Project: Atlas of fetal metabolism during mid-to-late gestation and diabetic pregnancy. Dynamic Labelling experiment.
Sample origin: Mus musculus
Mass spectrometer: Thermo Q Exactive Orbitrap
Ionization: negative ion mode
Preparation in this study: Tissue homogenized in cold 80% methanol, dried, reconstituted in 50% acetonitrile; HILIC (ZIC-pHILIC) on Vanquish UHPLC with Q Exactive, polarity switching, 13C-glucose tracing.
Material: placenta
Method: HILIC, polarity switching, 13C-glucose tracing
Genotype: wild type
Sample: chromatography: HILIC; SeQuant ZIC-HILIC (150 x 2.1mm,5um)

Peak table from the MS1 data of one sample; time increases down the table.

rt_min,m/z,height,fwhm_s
15.47,864.7156,1.1e5,27
15.47,526.8268,1.0e5,24
15.47,453.8489,9.7e4,27
15.47,401.3685,9.3e4,27
15.47,944.0180,8.9e4,17
15.47,580.3105,6.7e4,24
15.47,560.3143,5.6e4,24
15.47,314.8992,5.2e4,30
15.47,690.2735,4.9e4,24
15.47,792.2394,4.2e4,20
15.47,909.0310,4.1e4,14
15.47,134.9842,3.6e4,44
15.47,789.7363,3.3e4,14
15.47,637.2910,3.1e4,20
15.47,648.1163,3.1e4,14
15.47,896.0350,2.9e4,14
15.47,760.7521,2.3e4,17
15.47,788.7360,1.9e4,17
15.53,652.7873,2.2e5,34
15.53,286.9244,2.1e5,24
15.53,860.0444,1.6e5,20
15.53,970.6794,1.6e5,24
15.53,950.6832,1.5e5,20
15.53,908.7003,1.4e5,20
15.53,838.0537,1.3e5,20
15.53,983.6689,1.3e5,20
15.53,489.8521,1.3e5,50
15.53,895.3658,1.3e5,20
15.53,272.9211,1.0e5,17
15.53,754.0800,9.9e4,20
15.53,555.8236,9.9e4,40
15.53,732.0897,9.7e4,20
15.53,767.4113,9.7e4,20
15.53,683.4372,9.3e4,20
15.53,633.2926,8.4e4,24
15.53,187.9541,8.2e4,17
15.53,966.0086,7.6e4,14
15.53,686.2745,7.4e4,20
15.53,348.3864,7.0e4,30
15.53,326.9167,6.9e4,37
15.53,772.2423,6.7e4,20
15.53,719.2603,6.6e4,20
15.53,710.2699,6.3e4,20
15.53,816.2343,6.1e4,20
15.53,845.2207,6.0e4,20
15.53,256.9261,5.9e4,17
15.53,743.2552,5.9e4,20
15.53,739.2571,5.8e4,24
15.53,902.2016,5.6e4,17
15.53,228.9192,5.5e4,17
15.53,873.7093,5.5e4,17
15.53,825.2250,5.4e4,20
15.53,767.7496,5.4e4,20
15.53,898.2030,5.4e4,20
15.53,931.1887,5.2e4,20
15.53,399.8825,5.2e4,50
15.53,763.2516,4.9e4,20
15.53,803.0669,4.9e4,14
15.53,922.1972,4.9e4,17
15.53,931.0214,4.8e4,14
15.53,838.3886,4.7e4,14
15.53,91.6375,4.6e4,17
15.53,895.7002,4.6e4,14
15.53,124.0002,4.4e4,27
15.53,190.9538,4.3e4,17
15.53,825.0574,4.2e4,17
15.53,955.1832,3.8e4,14
15.53,754.4147,3.7e4,14
15.53,79.8634,3.7e4,24
15.53,957.1782,3.4e4,14
15.53,199.9541,3.4e4,14
15.53,951.1847,3.4e4,17
15.53,944.3513,3.3e4,14
15.53,869.2165,3.3e4,17
15.53,984.1695,3.2e4,14
15.53,220.9521,3.2e4,14
15.53,100.9808,3.2e4,20
15.53,719.0932,3.1e4,14
15.53,683.7719,3.1e4,13
15.53,302.9192,2.8e4,27
15.53,931.3560,2.8e4,14
15.53,81.9897,2.7e4,27
15.53,838.7223,2.5e4,14
15.53,70.3112,2.4e4,17
15.53,73.9764,2.2e4,17
15.53,90.9900,2.2e4,14
15.53,296.9185,2.1e4,23
15.53,100.9873,2.0e4,14
15.53,99.0075,1.6e4,24
15.53,82.0852,1.6e4,14
15.53,224.0820,1.5e4,26
15.58,449.8594,2.1e5,53
15.58,180.9595,1.7e5,17
15.58,802.7338,1.3e5,20
15.58,383.8879,1.3e5,50
15.58,873.3754,1.3e5,20
15.58,253.9263,1.2e5,17
15.58,211.9518,1.2e5,17
15.58,202.9515,1.2e5,17
15.58,246.9416,1.2e5,17
15.58,789.4019,9.9e4,20
15.58,666.2785,9.4e4,24
15.58,613.2965,8.5e4,24
15.58,293.9190,7.9e4,27
15.58,82.9733,7.2e4,17
15.58,368.3826,7.1e4,27
15.58,696.7681,6.9e4,20
15.58,359.8904,6.8e4,53
15.58,74.9951,6.2e4,17
15.58,979.3400,4.7e4,14
15.58,701.7797,4.7e4,27
15.58,200.9563,4.4e4,24
15.58,227.9470,4.2e4,14
15.58,878.2068,4.1e4,20
15.58,100.0002,4.0e4,20
15.58,860.3789,3.9e4,17
15.58,661.7892,3.6e4,20
15.58,163.9927,3.5e4,14
15.58,392.8886,3.4e4,53
15.58,103.4117,3.3e4,17
15.58,909.3655,3.0e4,14
15.58,182.9874,2.5e4,44
15.58,362.8901,2.5e4,47
15.58,768.0794,2.2e4,14
15.58,84.9893,2.2e4,14
15.58,400.8940,2.1e4,43
15.58,132.9221,1.8e4,56
15.58,468.8540,1.7e4,40
15.58,113.0343,1.6e4,138
15.65,732.4250,3.3e4,17
15.65,843.3782,3.3e4,20
15.65,949.3423,2.6e4,17
15.70,840.6968,2.2e5,10
15.70,640.7778,1.8e5,10
15.70,620.7816,1.6e5,10
15.70,673.7638,1.5e5,10
15.70,693.7600,1.3e5,10
15.70,587.7957,1.2e5,10
15.70,726.7457,1.2e5,10
15.70,746.7424,1.1e5,10
15.70,779.7279,1.1e5,10
15.70,567.7994,1.1e5,10
15.76,522.8045,2.2e5,10
15.76,293.8981,1.6e5,10
15.82,178.9328,2.0e5,17
15.82,269.8795,1.2e5,11
15.82,262.8772,7.3e4,11
15.82,206.9103,6.8e4,14
15.82,187.9331,5.1e4,14
15.87,200.9408,1.4e5,31
15.87,545.7029,6.0e4,10
15.87,463.7573,5.7e4,27
15.87,658.6403,4.5e4,27
15.87,292.1913,2.5e4,332
15.87,582.6905,2.3e4,27
15.87,187.0965,1.3e4,429
15.93,182.9301,2.3e5,27
15.93,285.8534,1.9e5,27
15.93,320.8426,9.1e4,27
15.93,896.4691,4.4e4,20
15.93,161.9560,4.4e4,27
15.93,287.8515,4.0e4,31
15.93,425.7631,3.2e4,24
15.93,460.7525,2.7e4,20
15.93,420.7987,2.6e4,24
15.93,418.7607,2.2e4,20
15.93,160.9427,2.1e4,17
15.93,158.9489,2.1e4,24
15.93,235.1329,2.0e4,390
15.93,194.9358,1.7e4,20
15.93,114.0547,1.5e4,439
15.99,141.9723,2.2e5,24
15.99,254.8709,2.0e5,17
15.99,474.7282,2.0e5,17
15.99,298.8608,1.9e5,17
15.99,74.9665,1.9e5,17
15.99,97.9824,1.8e5,20
15.99,119.0002,1.7e5,17
15.99,210.8809,1.7e5,17
15.99,634.6217,1.6e5,20
15.99,612.6398,1.5e5,17
15.99,436.7726,1.5e5,17
15.99,338.8142,1.5e5,17
15.99,303.8253,1.3e5,17
15.99,240.8566,1.3e5,17
15.99,652.5938,1.1e5,17
15.99,439.7389,1.0e5,17
15.99,614.6381,9.7e4,17
15.99,570.6483,9.2e4,17
15.99,218.9130,9.0e4,17
15.99,359.7916,8.6e4,17
15.99,219.8812,8.6e4,17
15.99,476.7262,8.6e4,17
15.99,98.9473,8.5e4,17
15.99,392.7831,7.9e4,17
15.99,912.4432,7.5e4,17
15.99,401.7828,6.2e4,17
15.99,577.6509,6.2e4,17
15.99,574.6844,6.1e4,17
15.99,140.9382,6.1e4,27
15.99,910.4443,6.0e4,17
15.99,495.7052,6.0e4,17
15.99,536.7280,5.8e4,17
15.99,872.4900,5.7e4,17
15.99,516.6803,5.7e4,17
15.99,296.8229,5.6e4,17
15.99,438.7704,5.5e4,17
15.99,750.5513,5.2e4,14
15.99,141.9534,5.2e4,27
15.99,203.9072,5.1e4,24
15.99,734.5781,5.0e4,20
15.99,174.9228,4.9e4,17
15.99,256.8691,4.9e4,17
15.99,712.5963,4.9e4,17
15.99,179.9283,4.7e4,17
15.99,441.7368,4.4e4,20
15.99,115.9742,4.4e4,17
15.99,310.8373,4.4e4,14
15.99,690.5870,4.0e4,17
15.99,317.8221,3.9e4,14
15.99,300.8586,3.9e4,14
15.99,238.8967,3.9e4,24
15.99,100.9633,3.8e4,24
15.99,874.4883,3.5e4,17
15.99,314.8502,3.5e4,20
15.99,696.6222,3.5e4,20
15.99,576.6825,3.4e4,17
15.99,692.5863,3.2e4,20
15.99,159.0051,3.1e4,20
15.99,812.5222,3.0e4,20
15.99,676.6387,2.8e4,14
15.99,572.6464,2.7e4,14
15.99,144.9531,2.7e4,27
15.99,195.9408,2.7e4,14
15.99,150.9456,2.5e4,27
15.99,84.0077,2.5e4,24
15.99,699.5882,2.5e4,14
15.99,706.5613,2.5e4,14
15.99,950.4366,2.3e4,20
15.99,222.0197,2.2e4,24
15.99,481.7283,2.2e4,20
15.99,556.6724,2.2e4,14
15.99,523.7208,2.1e4,20
15.99,966.4123,2.0e4,14
15.99,322.8407,2.0e4,27
15.99,184.9282,2.0e4,17
15.99,914.4423,2.0e4,14
15.99,898.4689,1.9e4,14
15.99,850.5092,1.8e4,14
15.99,695.5902,1.7e4,14
15.99,362.7946,1.7e4,20
15.99,196.9049,1.7e4,17
15.99,266.0101,1.6e4,24
16.04,568.6500,1.5e5,17
16.04,650.5956,1.4e5,17
16.04,116.9537,7.5e4,20
16.04,772.5333,7.4e4,20
16.04,788.5072,5.7e4,14
16.04,928.4186,5.7e4,14
16.04,378.7680,5.6e4,17
16.04,790.5057,5.5e4,14
16.04,674.6406,4.4e4,14
16.04,434.7346,4.2e4,17
16.04,116.9618,4.2e4,20
16.04,752.5506,4.1e4,14
16.04,714.5938,3.6e4,14
16.04,830.4996,3.5e4,17
16.04,579.6491,3.5e4,14
16.04,736.5766,3.3e4,20
16.04,376.8091,3.3e4,31
16.04,97.9636,3.3e4,24
16.04,654.5929,3.3e4,14
16.04,116.9639,3.1e4,17
16.04,394.7809,3.1e4,14
16.04,160.9548,2.8e4,14
16.04,563.6751,2.8e4,20
16.04,366.7934,2.8e4,17
16.04,232.9044,2.5e4,17
16.04,150.9581,2.5e4,27
16.04,270.8481,2.4e4,24
16.04,708.5604,2.2e4,14
16.04,876.4887,2.1e4,14
16.04,105.9346,1.8e4,68
16.04,698.6209,1.7e4,17
16.04,658.6670,1.6e4,20
16.04,396.7956,1.5e4,17
16.04,195.0499,1.4e4,82
16.04,224.0821,1.4e4,422
16.11,125.9585,1.6e5,27
16.11,552.6762,1.4e5,27
16.11,498.7082,1.4e5,27
16.11,596.6662,9.6e4,24
16.11,636.6201,9.0e4,20
16.11,554.6743,7.1e4,20
16.11,561.6765,6.3e4,20
16.11,774.5319,5.7e4,20
16.11,894.4699,5.5e4,20
16.11,598.6645,5.5e4,20
16.11,758.5577,3.8e4,20
16.11,828.4998,3.2e4,17
16.11,500.7067,2.9e4,20
16.11,704.5774,2.8e4,17
16.11,617.6435,2.7e4,17
16.11,558.7099,2.7e4,20
16.11,814.5219,2.4e4,20
16.11,638.6185,2.3e4,17
16.11,108.0204,1.3e4,255
16.11,183.1015,1.0e4,48
16.16,618.6482,1.3e5,27
16.16,341.8194,1.0e5,27
16.16,423.7651,9.2e4,27
16.16,458.7546,6.6e4,27
16.16,620.6462,5.8e4,27
16.16,81.9687,5.6e4,31
16.16,756.5589,5.4e4,20
16.16,740.5858,4.7e4,27
16.16,343.8174,3.0e4,24
16.16,530.6972,2.7e4,17
16.16,177.0909,1.1e4,291
16.21,536.7025,1.3e5,14
16.21,520.7287,1.1e5,13
16.21,482.7344,1.0e5,17
16.21,602.6745,9.8e4,13
16.21,400.7887,8.4e4,13
16.21,580.6925,5.6e4,14
16.21,538.7010,5.5e4,14
16.21,207.1380,1.9e4,122
16.27,464.7622,2.2e5,13
16.27,448.7884,2.1e5,17
16.27,235.1205,1.5e5,143
16.27,504.7549,1.2e5,13
16.27,269.8795,1.2e5,13
16.27,391.8175,8.3e4,13
16.27,344.8222,8.2e4,17
16.27,325.8457,7.7e4,17
16.27,262.8772,7.4e4,17
16.27,384.8148,5.9e4,13
16.27,304.8689,3.0e4,17
16.27,210.9252,1.5e4,37
16.27,178.0532,1.4e4,51
16.27,253.1439,1.3e4,72
16.33,178.9328,1.9e5,24
16.33,488.7809,1.0e5,14
16.33,309.8719,7.9e4,14
16.33,375.8434,7.8e4,17
16.33,554.7519,6.3e4,10
16.33,328.8484,5.4e4,14
16.33,368.8407,4.4e4,13
16.33,187.9332,3.7e4,24
16.33,415.8359,3.5e4,13
16.33,282.9025,2.8e4,17
16.33,481.8069,2.8e4,17
16.33,109.9846,2.0e4,92
16.33,344.8618,1.9e4,20
16.33,222.9227,1.9e4,20
16.33,514.7714,1.7e4,17
16.33,82.9733,1.4e4,75
16.38,293.8981,1.3e5,38
16.38,472.8070,9.6e4,17
16.38,253.9054,8.6e4,31
16.38,538.7774,5.2e4,17
16.38,393.9558,4.2e4,65
16.38,327.9843,3.1e4,44
16.38,434.8123,3.0e4,13
16.38,466.8023,2.5e4,20
16.38,328.8878,2.0e4,38
16.38,288.8950,1.8e4,31
16.38,302.8980,1.8e4,41
16.38,515.8936,1.7e4,13
16.38,291.1995,1.7e4,306
16.38,332.8665,1.7e4,44
16.38,388.8646,1.6e4,58
16.38,240.8890,1.5e4,105
16.38,269.9004,1.5e4,31
16.38,250.9181,1.5e4,44
16.38,280.8818,1.4e4,75
16.38,520.7762,1.0e4,17
16.38,336.9847,9.6e3,17
16.38,309.8927,8.9e3,17
16.44,456.8333,1.2e5,34
16.44,359.8694,8.6e4,41
16.44,522.8031,5.0e4,27
16.44,433.9481,3.3e4,58
16.44,562.7964,3.1e4,27
16.44,499.9199,2.9e4,51
16.44,399.8625,2.7e4,31
16.44,465.8329,2.6e4,38
16.44,450.8284,2.5e4,48
16.44,398.8389,2.2e4,187
16.44,644.7423,2.2e4,14
16.44,464.8109,2.1e4,118
16.44,284.8977,2.1e4,31
16.44,572.7669,1.8e4,31
16.44,375.8658,1.6e4,24
16.44,504.8032,1.5e4,108
16.44,750.7079,1.5e4,14
16.44,452.8173,1.5e4,21
16.44,305.2149,1.2e4,181
16.44,678.7314,1.2e4,31
16.44,184.1080,9.2e3,65
